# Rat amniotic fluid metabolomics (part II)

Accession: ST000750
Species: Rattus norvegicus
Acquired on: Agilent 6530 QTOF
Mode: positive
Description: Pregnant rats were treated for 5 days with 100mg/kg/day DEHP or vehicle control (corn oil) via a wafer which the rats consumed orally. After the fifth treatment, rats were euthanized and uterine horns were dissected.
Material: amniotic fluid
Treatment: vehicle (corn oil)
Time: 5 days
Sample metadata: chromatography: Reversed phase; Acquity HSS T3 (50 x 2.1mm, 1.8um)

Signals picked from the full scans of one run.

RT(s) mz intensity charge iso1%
29 110.009 7.6e5 1 16
29 151.036 3.5e5 1 18
30 223.989 4.1e4 - -
30 146.165 1.2e5 - -
30 133.097 4.0e4 - -
30 116.071 1.6e4 - -
30 84.081 1.3e4 - -
31 147.113 5.9e5 1 7
31 130.086 1.2e5 1 7
31 203.223 3.8e4 1 13
31 215.088 1.7e4 1 18
31 272.945 1.7e4 - -
32 327.053 1.3e5 1 9
32 169.095 9.2e4 1 8
32 531.015 4.3e4 1 13
32 463.027 3.7e4 1 12
32 666.990 2.1e4 - -
32 226.952 4.4e5 1 3
32 90.977 1.8e5 - -
32 158.964 1.4e5 1 2
32 430.915 8.6e4 - -
32 362.928 7.6e4 1 6
32 498.903 4.7e4 - -
32 566.890 3.9e4 - -
32 259.065 3.5e4 - -
32 242.926 3.1e4 - -
32 395.040 2.9e4 1 13
32 294.940 2.6e4 - -
33 191.077 1.5e5 1 7
33 164.920 1.8e4 - -
33 216.923 1.4e5 - -
33 427.152 4.7e4 1 16
33 218.921 4.2e4 - -
33 495.139 1.4e4 - -
34 527.250 3.1e4 - -
34 359.164 2.4e4 - -
34 82.946 2.3e4 - -
34 595.236 1.4e4 - -
37 193.132 8.3e4 - -
37 306.192 4.3e4 1 16
37 318.948 1.6e4 - -
37 279.170 1.4e4 - -
38 61.023 4.7e5 1 2
38 257.125 1.1e5 1 11
38 121.051 5.3e4 1 6
38 132.056 6.6e5 1 5
38 249.134 1.1e5 1 12
38 154.037 1.1e5 - -
38 203.127 1.1e5 - -
38 320.207 5.5e4 - -
38 136.027 3.2e4 - -
38 90.036 2.3e4 - -
38 176.019 1.3e4 - -
39 283.142 5.1e4 - -
39 346.224 3.5e4 - -
39 116.051 1.7e6 1 6
39 70.049 3.3e5 1 5
39 138.033 1.7e5 1 7
39 275.151 8.3e4 - -
39 160.014 4.2e4 - -
39 261.193 2.0e4 - -
42 162.105 2.7e4 1 10
43 215.010 1.7e5 1 7
43 236.992 5.6e4 1 7
43 258.973 1.3e4 1 10
43 147.070 2.8e4 - -
43 130.079 2.7e4 - -
43 120.067 1.3e4 - -
45 175.117 3.9e4 - -
45 147.109 2.8e4 - -
47 194.022 1.8e4 - -
49 244.090 1.4e4 - -
49 266.073 1.4e4 - -
50 130.050 2.6e5 1 6
50 84.044 2.4e4 - -
50 131.051 1.5e4 - -
50 259.092 1.3e4 1 15
51 55.054 3.1e4 - -
51 140.067 2.1e4 - -
52 118.085 1.8e6 1 6
52 72.080 1.3e6 1 5
53 192.032 2.4e4 1 11
53 189.127 1.4e4 - -
54 130.084 6.9e4 1 7
54 204.122 4.8e4 1 11
54 148.096 2.7e4 1 9
55 453.171 1.6e4 1 25
55 455.188 9.4e4 1 22
55 112.049 5.7e4 - -
55 477.170 3.0e4 1 24
55 192.157 2.7e4 1 12
55 407.189 2.5e4 1 22
55 228.097 2.1e4 1 11
55 385.207 1.6e4 1 23
56 158.116 2.8e5 1 9
56 180.098 2.8e4 1 13
56 250.079 2.7e4 1 14
56 173.041 1.2e4 - -
56 337.207 1.3e4 1 18
57 150.056 2.4e6 1 7
57 133.030 3.9e5 1 6
57 104.051 2.2e5 1 5
57 172.039 3.3e4 - -
57 56.049 2.1e4 1 5
57 135.021 2.0e4 - -
57 102.054 1.5e4 1 6
58 204.061 7.1e4 - -
58 174.993 1.4e4 - -
58 123.043 1.3e4 1 15
59 147.072 1.3e4 - -
59 154.045 2.7e4 - -
59 166.056 2.6e4 1 12
59 280.136 1.7e4 - -
59 132.073 1.4e4 - -
59 137.073 1.4e4 - -
60 215.014 5.8e4 1 7
61 254.148 1.4e4 - -
63 159.026 1.9e4 1 10
64 137.047 2.6e4 - -
64 123.054 2.0e5 1 7
68 166.063 2.1e4 1 15
70 130.050 9.7e4 1 8
70 152.031 2.2e4 - -
71 129.051 1.4e5 - -
71 255.133 1.5e4 - -
73 132.070 1.3e4 - -
73 154.045 2.9e4 1 7
77 182.078 3.4e6 1 11
77 165.051 5.7e5 1 9
77 136.073 2.6e5 1 9
77 204.060 8.9e4 1 11
77 123.042 2.7e4 1 11
77 147.041 1.9e4 1 12
77 228.081 1.5e4 1 14
77 119.046 1.4e4 - -
77 206.097 1.3e4 1 11
77 218.135 1.2e4 - -
78 126.063 4.0e4 1 7
79 264.094 1.7e4 1 15
83 69.070 1.4e4 - -
85 402.127 2.4e4 1 22
87 154.084 6.6e4 1 8
88 132.102 6.7e6 1 8
88 86.097 3.0e6 1 6
88 432.239 3.7e4 1 21
93 134.107 4.9e4 - -
99 131.075 1.0e5 - -
105 169.050 1.3e4 - -
105 268.104 4.6e4 - -
106 154.050 4.0e4 - -
106 153.065 9.8e4 - -
107 175.048 9.2e4 1 9
108 137.046 1.7e4 1 10
108 168.063 2.0e4 - -
110 162.058 9.9e5 1 7
112 294.155 2.5e4 - -
118 141.959 1.7e4 - -
120 279.101 2.2e4 - -
125 297.103 1.8e4 1 17
127 247.129 4.0e4 1 12
130 209.093 3.1e5 1 12
130 192.066 8.0e4 1 14
134 173.078 2.5e4 1 9
135 367.151 4.0e4 1 20
136 84.960 2.3e4 - -
140 279.101 2.3e4 1 14
141 125.986 6.5e4 - -
147 247.093 1.8e4 1 16
148 103.022 1.9e4 1 9
148 556.148 1.6e4 1 37
148 369.079 1.3e4 1 26
148 166.052 8.2e6 1 12
148 120.048 1.8e6 1 9
148 188.033 1.4e5 1 11
148 149.025 7.6e4 1 11
148 534.166 5.9e4 1 29
148 131.015 5.3e4 1 11
148 210.014 1.3e4 1 14
149 250.003 1.3e4 1 13
165 265.079 1.6e4 1 13
166 232.154 9.7e4 1 12
167 141.958 1.7e4 - -
168 311.124 2.3e4 1 20
194 130.038 1.3e4 - -
195 258.067 3.9e4 - -
196 150.050 6.7e4 - -
196 493.147 1.6e4 1 22
197 220.118 1.9e6 1 10
197 242.101 1.0e6 1 10
197 461.212 5.0e5 1 19
197 477.177 2.5e5 1 20
197 239.092 1.3e5 2 22
197 483.193 1.9e4 1 23
197 202.108 1.8e4 1 13
197 90.056 1.2e4 1 7
197 129.537 1.1e5 1 3
205 157.084 1.6e4 1 11
206 146.117 1.9e4 - -
210 226.105 2.0e4 - -
214 146.061 1.7e4 - -
214 205.098 2.8e6 1 14
214 188.071 1.3e6 - -
214 189.070 5.4e5 1 10
214 227.080 8.5e4 1 13
214 409.188 8.1e4 1 28
214 207.218 6.2e4 - -
214 159.092 2.0e4 - -
215 204.123 4.4e4 - -
219 384.115 1.3e4 1 18
223 139.073 3.6e4 - -
226 157.083 3.1e4 1 8
226 215.096 1.2e4 1 18
232 220.120 2.8e5 1 12
232 242.102 1.4e4 1 16
234 207.110 2.2e4 1 14
257 217.097 1.4e4 1 18
260 157.083 1.2e4 - -
262 147.058 1.5e4 1 13
267 136.074 1.4e5 1 7
267 114.092 6.4e4 1 11
267 249.158 1.3e4 1 14
268 298.098 7.1e4 1 16
273 246.170 2.4e4 1 16
274 261.145 1.1e5 1 13
282 210.044 2.0e4 - -
291 183.099 1.7e4 - -
295 228.063 1.8e4 - -
302 295.129 7.1e4 1 17
303 172.977 1.3e4 - -
306 84.960 4.3e4 - -
309 125.987 1.3e5 - -
313 263.128 3.0e4 1 18
315 201.066 2.0e4 - -
317 121.051 9.2e5 1 7
317 139.062 8.9e5 1 8
318 138.063 1.4e4 - -
318 120.054 1.2e4 - -
326 170.028 1.4e4 - -
339 413.145 2.3e4 1 22
376 245.096 2.1e4 1 13
388 251.104 3.2e4 1 14
397 197.116 1.2e5 1 10
437 215.126 1.6e4 1 11
464 146.060 3.5e4 1 12
464 168.042 2.4e4 1 13
500 497.925 1.8e4 3 72
509 203.079 1.9e4 - -
509 183.067 1.7e4 - -
510 369.132 1.1e5 1 21
510 239.143 3.1e4 1 21
510 364.177 2.8e4 1 23
511 329.140 4.9e5 1 20
511 283.134 2.2e5 1 19
511 311.129 2.1e5 1 20
511 715.274 1.8e5 1 41
511 285.149 1.2e5 1 19
511 712.264 1.1e5 2 88
511 267.139 7.9e4 1 20
511 539.193 7.0e4 2 64
511 366.124 6.9e4 2 43
511 343.155 4.0e4 1 22
511 386.636 2.9e4 2 48
511 265.123 1.6e4 1 24
511 234.079 3.6e4 2 27
512 182.565 7.4e4 1 4
512 431.103 2.0e4 1 27
512 212.085 1.7e4 2 22
512 213.566 1.4e4 2 27
535 331.154 4.2e4 1 22
535 303.159 3.2e4 1 19
535 235.087 1.8e4 2 27
535 285.149 1.2e4 1 21
603 185.115 3.1e4 1 11
606 229.141 1.4e4 1 14
613 229.142 2.3e4 1 14
622 229.141 1.8e4 1 13
638 233.079 1.4e4 1 13
669 217.048 3.1e4 1 11
794 172.977 2.1e4 - -
825 225.111 1.5e4 1 15
850 241.142 2.7e4 1 13
851 209.115 1.5e4 - -
870 268.189 5.5e4 1 16
870 236.163 3.8e4 1 17
871 214.181 2.6e4 1 17
872 331.206 1.5e4 1 22
873 317.137 1.4e4 1 21
874 261.111 1.7e4 1 15
879 213.147 1.5e4 - -
882 238.178 5.0e4 1 15
882 216.196 1.6e4 1 16
917 158.154 1.7e4 1 13
917 180.136 1.6e4 1 12
921 279.159 2.0e4 1 19
921 301.142 1.8e4 1 19
952 266.173 6.4e4 1 15
952 244.191 4.1e4 1 17
952 226.180 3.0e4 1 17
970 250.178 1.4e5 1 15
970 282.205 2.9e5 1 15
970 228.196 1.8e5 1 15
970 161.097 1.3e4 2 19
975 141.959 3.4e4 - -
1022 274.274 1.7e4 1 19
1039 333.168 2.9e4 1 20
1039 311.186 1.6e4 1 22
1047 290.269 1.2e4 1 19
1080 239.162 2.7e4 1 16
1091 239.162 1.5e4 1 16
1092 337.105 8.4e4 1 20
1098 616.177 7.9e4 1 41
1104 238.112 2.1e4 1 13
1122 296.220 3.6e4 1 18
1127 158.998 1.4e4 - -
1129 373.164 1.5e4 1 27
1132 278.210 1.3e4 1 21
1132 144.586 1.3e4 - -
1132 249.183 3.9e4 1 18
1132 310.236 1.7e4 - -
1132 209.190 1.4e4 1 15
1132 191.180 1.4e4 1 19
1132 311.155 1.2e4 1 20
1136 519.330 1.2e4 1 38
1147 311.155 1.5e4 1 18
1147 191.179 1.4e4 1 16
1147 144.586 1.4e4 - -
1147 209.190 1.4e4 1 18
1148 249.183 4.1e4 1 15
1163 331.189 4.7e4 1 19
1163 309.207 1.4e4 1 25
1169 922.010 1.5e4 1 22
1173 445.332 5.1e4 1 29
1173 503.335 4.8e4 1 32
1173 565.305 1.9e4 1 32
1178 331.188 3.4e4 1 19
1183 235.170 2.4e4 1 20
1193 481.354 3.8e5 1 31
1193 503.335 2.3e5 1 32
1193 983.679 1.2e5 1 61
1193 606.331 4.8e4 1 34
1194 565.305 9.4e4 1 32
1204 399.179 7.0e4 1 24
1204 377.197 1.6e4 1 27
1205 249.185 1.4e4 1 18
1223 200.201 1.2e4 1 16
1230 365.137 2.2e4 1 24
1232 126.985 2.1e4 - -
1233 300.290 2.1e4 1 21
1235 355.226 1.3e4 1 25
1236 167.013 3.4e4 - -
1241 301.142 1.4e5 1 17
1241 279.161 1.5e4 1 22
1244 289.155 1.6e5 1 13
1244 267.173 4.8e4 1 15
1246 335.127 1.0e5 1 21
1251 301.142 2.5e5 1 17
1251 279.161 2.3e4 1 19
1251 205.086 1.3e4 1 15
1268 293.208 1.5e4 1 19
1273 281.211 1.7e4 1 22
1276 372.347 3.1e4 1 24
1282 295.223 1.4e4 - -
1282 269.209 7.3e4 1 14
1287 398.363 1.9e4 1 29
1289 313.235 1.6e4 - -
1289 583.256 1.3e4 1 43
1291 315.193 1.8e4 1 20
1294 468.309 9.1e4 1 24
1294 253.632 8.4e4 2 26
1294 490.291 5.2e4 1 24
1294 469.311 2.4e4 1 16
1299 494.325 2.2e4 1 28
1300 125.987 4.8e5 - -
1303 309.205 3.5e5 1 17
1303 199.169 1.8e4 1 12
1303 111.117 1.5e4 1 10
1304 266.640 2.0e4 2 31
1306 280.159 4.0e4 - -
1306 542.325 2.8e4 1 31
1306 290.639 2.7e4 2 30
1306 564.307 1.7e4 1 29
1306 239.133 1.4e4 1 16
1306 339.160 1.4e4 1 21
1306 400.379 4.1e4 1 27
1306 385.379 2.4e4 1 27
1307 518.324 3.1e4 1 32
1307 278.640 3.0e4 2 31
1307 540.307 1.6e4 1 32
1307 286.274 1.1e5 1 18
1310 494.325 1.7e5 1 26
1310 516.307 1.1e5 1 27
1310 425.216 2.1e4 1 24
1313 609.340 6.5e4 1 36
1314 266.640 1.3e5 2 29
1315 312.215 1.6e4 1 24
1317 520.341 1.0e5 1 29
1317 279.648 8.5e4 2 31
1317 341.266 1.4e4 1 25
1317 542.323 7.3e4 1 28
1318 544.341 2.2e5 1 30
